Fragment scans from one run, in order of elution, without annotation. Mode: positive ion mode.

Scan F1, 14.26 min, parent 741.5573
95.0515:5 163.1114:4 165.0950:4 363.1631:5 461.2841:4 625.3729:5 639.5281:13 647.4159:10 648.4187:8 679.4512:5 680.4481:4 681.5480:6 739.4960:5 739.5588:8 741.5659:100

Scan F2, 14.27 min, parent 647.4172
291.0745:3 367.1137:6 387.1660:7 403.1945:3 423.1674:20 424.1870:6 433.3416:5 479.2370:42 480.2423:10 521.3019:4 535.2012:3 535.2958:100 536.3028:29 537.2849:12 591.2554:3 591.3571:75 592.3638:39 644.5321:6 647.4225:63

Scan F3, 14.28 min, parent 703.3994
109.0978:4 134.9827:6 137.0558:4 169.0957:4 177.0899:6 228.1497:4 277.0647:6 301.2487:6 319.2604:6 481.2365:4 483.2257:10 575.5013:9 605.3992:4 631.3188:8 645.3655:16 646.3718:8 647.3666:5 671.3796:100 672.3315:5 672.3889:52 673.3876:7 685.3621:5 685.4031:11 686.3973:6 701.3140:4 701.4296:36 701.5287:5 701.5644:5

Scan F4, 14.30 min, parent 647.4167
367.1070:4 423.1697:17 424.1759:6 479.2364:45 480.2345:15 535.2977:100 536.3015:34 537.3092:6 591.3623:80 592.3604:29 593.3522:6 647.4203:70

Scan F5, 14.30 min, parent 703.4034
134.9816:4 483.2296:14 484.2226:4 549.3168:3 631.3105:7 645.3660:11 646.3771:7 647.3770:3 655.3481:3 671.2828:4 671.3835:100 672.3860:47 673.3906:11 685.3945:11 686.3943:9 701.4359:14 703.4108:23

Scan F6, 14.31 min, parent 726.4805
149.0004:4 165.0915:6 495.2594:19 496.2656:13 535.3010:22 536.3032:10 549.3113:5 550.3058:6 551.2791:5 551.3253:7 552.3264:11 591.3608:35 592.3608:14 599.5024:5 607.3708:8 608.3835:12 647.4209:100 648.3552:5 648.4230:36 649.4248:12 661.4493:5 664.4529:9 683.4274:11 685.3605:5 685.4379:39 686.3886:6 686.4352:22 687.4398:11

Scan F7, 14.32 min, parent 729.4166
119.0831:3 181.0768:2 247.1463:3 411.2239:2 493.2637:3 535.2925:5 536.2673:2 591.3581:17 592.3633:11 593.3806:3 601.5074:2 647.4224:29 648.3434:3 648.4247:20 649.4199:5 683.4227:8 684.4246:10 685.4267:22 686.4354:14 687.4299:5 727.4985:2 729.4227:100

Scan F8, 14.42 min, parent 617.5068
93.0638:7 149.1333:9 212.9148:8 267.9419:7 269.9445:7 289.9425:8 290.9326:7 291.9388:7 292.9254:10 323.2585:9 331.9553:9 333.9467:8 334.2376:8 353.9608:7 371.9622:9 393.9684:28 413.9700:16 415.9735:24 433.9893:11 455.9853:16 457.9782:13 475.9932:20 477.9936:38 539.9509:8 540.0072:100 558.0158:18 615.5326:11 617.5143:71

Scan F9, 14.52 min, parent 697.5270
133.1068:3 137.0591:4 179.0724:4 187.1516:3 237.1124:3 242.9637:3 247.1649:3 335.2208:5 335.2574:10 414.3034:4 573.4857:7 591.3619:4 623.3857:3 695.5177:9 697.5364:100

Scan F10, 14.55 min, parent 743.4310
82.0596:38 119.0861:30 165.0935:30 211.0862:31 237.1098:49 265.0623:31 275.1668:34 294.0869:32 303.2825:31 319.1555:36 399.2202:36 513.2525:34 525.3569:37 683.4202:53 685.5793:36 702.3968:85 703.4018:35 741.4467:100

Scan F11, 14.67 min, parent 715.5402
253.1462:5 295.1539:6 414.2943:6 437.2867:34 438.2956:11 439.2893:6 497.2726:5 655.4775:6 669.4029:9 702.4181:9 713.5313:7 713.5926:10 715.5460:100

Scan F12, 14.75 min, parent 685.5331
121.1003:3 123.0446:2 131.0819:2 136.1181:2 137.0988:1 147.1211:1 173.1317:2 197.0767:2 209.0773:2 285.2643:2 303.2697:3 321.2399:12 322.2430:3 323.2559:22 324.2596:5 337.1587:1 385.2692:7 386.2772:3 397.2095:2 401.2674:4 402.2664:10 622.4816:2 623.5051:2 625.5107:7 626.5320:4 682.5094:6 683.5178:25 685.5356:100

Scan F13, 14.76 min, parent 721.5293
95.0878:5 195.0950:7 255.1255:6 303.2701:5 359.2538:14 363.1753:5 375.2483:7 376.2537:6 445.2970:28 495.2622:27 496.2765:14 551.3270:26 552.3350:7 605.3918:5 607.3917:12 608.3887:8 655.4872:22 663.4511:11 664.4766:8 719.3616:5 719.4122:6 719.5245:6 721.5338:100

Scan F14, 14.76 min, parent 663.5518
119.0858:10 135.1151:10 162.1355:5 187.1484:12 189.1692:7 203.1792:7 207.1721:9 237.1097:6 245.2266:6 285.2600:10 299.2658:6 303.2719:20 304.2805:7 383.1175:7 383.1505:16 439.2055:55 440.2013:9 495.2630:100 496.2709:35 497.1653:5 497.2757:6 551.3283:78 552.3401:23 553.3391:7 607.3857:34 608.4061:6

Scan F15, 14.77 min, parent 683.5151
113.0590:4 125.0191:4 137.0548:4 155.1392:4 173.1245:4 175.1493:7 187.1443:4 267.1717:3 272.1189:3 319.2595:4 321.2405:42 322.2486:8 323.2517:20 385.2775:15 386.2773:9 401.2659:100 402.2657:31 403.2692:4 495.2617:6 551.3297:8 552.3193:7 621.4963:5 623.4948:5 623.5362:6 625.5129:8 626.5129:5 681.5022:61 683.5228:89

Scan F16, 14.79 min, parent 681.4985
401.2663:100 402.2691:31 403.2731:4 681.5071:75

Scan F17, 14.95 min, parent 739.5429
209.0802:5 211.0925:5 377.2682:16 378.2758:4 401.2627:5 535.3234:4 679.5298:10 681.5274:7 683.5573:5 739.5450:100

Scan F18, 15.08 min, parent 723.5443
209.0801:4 361.2681:7 445.2958:21 446.2979:9 447.2995:4 495.2661:6 551.3318:6 607.3915:9 663.4499:4 663.5299:3 685.3522:4 685.4297:45 686.4265:11 721.4669:5 721.5396:12 723.5543:100

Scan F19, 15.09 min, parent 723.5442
148.9912:1 223.0902:1 265.1036:1 361.2705:13 363.2827:1 445.2914:37 446.2934:6 447.3026:1 495.2624:2 551.3285:1 607.3815:2 647.4285:1 663.4537:3 663.5200:2 664.5245:2 685.4393:13 686.3846:2 686.4427:3 721.5327:2 723.5515:100

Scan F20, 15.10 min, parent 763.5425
87.0471:7 101.0698:9 401.2677:11 403.2865:17 679.5184:5 703.5245:12 704.5256:6 763.5485:100

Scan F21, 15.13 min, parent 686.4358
123.0361:5 195.0936:5 311.1364:7 359.2588:8 615.4845:7 616.4940:8 684.5398:6 686.4370:100

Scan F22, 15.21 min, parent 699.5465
257.1067:4 337.2744:8 360.2752:5 639.5381:6 671.3881:5 697.5393:7 699.5539:100

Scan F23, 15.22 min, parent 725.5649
253.1135:2 295.1612:3 356.2708:2 361.2767:2 363.2914:8 369.1815:2 446.2995:2 551.3287:2 567.3350:3 605.3731:2 608.3906:3 666.5520:4 685.4370:54 686.4335:21 687.4360:3 723.5320:5 725.5704:100

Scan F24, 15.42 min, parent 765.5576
209.0764:8 375.2414:5 403.2726:21 404.2847:7 405.2921:5 699.5437:6 705.5404:9 765.5615:100

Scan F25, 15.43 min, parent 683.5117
205.0946:10 325.1647:12 363.1857:10 401.2691:100 402.2706:25 403.2795:44 404.2819:11 495.2809:14 624.5015:28 683.5195:64

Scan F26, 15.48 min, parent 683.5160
113.0565:3 125.0203:7 209.0802:5 401.2663:100 402.2698:23 403.2799:22 404.2913:5 623.5012:5 683.5237:71

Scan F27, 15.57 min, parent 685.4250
125.0201:6 229.0529:4 401.2652:100 402.2677:32 403.2684:8 619.4952:3 623.5070:3 629.3718:6 683.4384:3 683.5185:77

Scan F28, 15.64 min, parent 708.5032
88.1118:4 123.0389:5 179.0638:4 235.1382:4 439.1599:4 439.2064:12 440.2083:10 495.2643:100 496.2665:44 497.2815:5 551.3296:94 552.3299:31 553.3327:11 573.4794:6 575.5120:6 597.4648:5 607.3871:73 608.3854:25 609.3936:3 663.4528:52 664.4589:15 665.4592:9 705.5556:4

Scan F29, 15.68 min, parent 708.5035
439.2030:17 495.2658:90 496.2714:25 497.2704:6 551.3278:100 552.3340:39 553.3354:8 607.3889:84 608.3926:31 609.3885:7 663.4536:46 664.4557:23 665.4594:5

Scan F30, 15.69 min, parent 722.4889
439.2014:7 495.2636:37 496.2697:12 551.3304:32 552.3304:9 553.3307:3 607.3935:22 608.3903:7 663.4507:12 685.3483:5 685.4349:100 686.4244:4

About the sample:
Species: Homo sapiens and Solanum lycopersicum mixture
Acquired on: maXis
Study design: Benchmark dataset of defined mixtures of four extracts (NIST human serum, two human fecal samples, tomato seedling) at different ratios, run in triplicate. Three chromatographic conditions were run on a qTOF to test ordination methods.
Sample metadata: extract: 70/30 methanol/water, SPE Oasis HLB; material: mixture of human serum (NIST SRM 1950), human fecal extracts and tomato seedling extract; serum percent: 0
Data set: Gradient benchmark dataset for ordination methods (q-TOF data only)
